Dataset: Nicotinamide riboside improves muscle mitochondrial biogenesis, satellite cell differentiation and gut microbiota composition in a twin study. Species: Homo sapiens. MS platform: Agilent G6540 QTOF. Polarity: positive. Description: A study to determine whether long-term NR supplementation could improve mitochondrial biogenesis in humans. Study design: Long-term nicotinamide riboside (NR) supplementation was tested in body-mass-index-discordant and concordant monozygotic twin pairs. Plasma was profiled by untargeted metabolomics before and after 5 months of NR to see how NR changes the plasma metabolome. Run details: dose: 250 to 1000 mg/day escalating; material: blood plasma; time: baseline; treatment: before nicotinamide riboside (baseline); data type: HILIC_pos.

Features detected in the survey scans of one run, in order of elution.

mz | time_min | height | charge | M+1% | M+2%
242.224 | 1.15 | 5.6e2 | - | - | -
209.165 | 1.15 | 4.4e2 | - | - | -
924.015 | 1.15 | 4.1e2 | - | - | -
308.295 | 1.16 | 1.8e3 | - | - | -
626.301 | 1.16 | 1.4e3 | 1 | 48 | -
137.115 | 1.16 | 4.9e2 | - | - | -
484.408 | 1.16 | 4.9e2 | - | - | -
131.161 | 1.16 | 4.4e2 | - | - | -
290.284 | 1.16 | 4.2e2 | - | - | -
125.089 | 1.16 | 4.0e2 | - | - | -
174.149 | 1.17 | 1.0e3 | - | - | -
297.254 | 1.17 | 1.0e3 | 1 | 30 | -
237.232 | 1.17 | 7.7e2 | - | - | -
573.374 | 1.17 | 4.9e2 | - | - | -
572.464 | 1.17 | 3.9e2 | - | - | -
619.480 | 1.18 | 1.7e3 | - | - | -
105.954 | 1.18 | 1.6e3 | - | - | -
346.258 | 1.18 | 1.2e3 | - | - | -
100.076 | 1.18 | 9.8e2 | - | - | -
116.107 | 1.18 | 8.1e2 | - | - | -
181.133 | 1.18 | 7.9e2 | - | - | -
608.465 | 1.18 | 6.4e2 | - | - | -
251.154 | 1.18 | 5.0e2 | - | - | -
358.094 | 1.18 | 4.2e2 | - | - | -
302.197 | 1.19 | 1.5e3 | - | - | -
590.321 | 1.19 | 1.0e3 | - | - | -
100.112 | 1.19 | 8.5e2 | - | - | -
538.388 | 1.19 | 7.5e2 | - | - | -
142.060 | 1.19 | 6.7e2 | - | - | -
280.240 | 1.19 | 6.3e2 | - | - | -
620.492 | 1.19 | 6.1e2 | - | - | -
312.159 | 1.19 | 5.6e2 | - | - | -
676.283 | 1.20 | 2.0e3 | - | - | -
364.341 | 1.20 | 1.6e3 | - | - | -
395.356 | 1.20 | 1.3e3 | - | - | -
378.325 | 1.20 | 8.5e2 | - | - | -
356.243 | 1.20 | 8.2e2 | - | - | -
64.016 | 1.20 | 7.2e2 | - | - | -
617.462 | 1.20 | 4.9e2 | - | - | -
633.227 | 1.20 | 4.8e2 | - | - | -
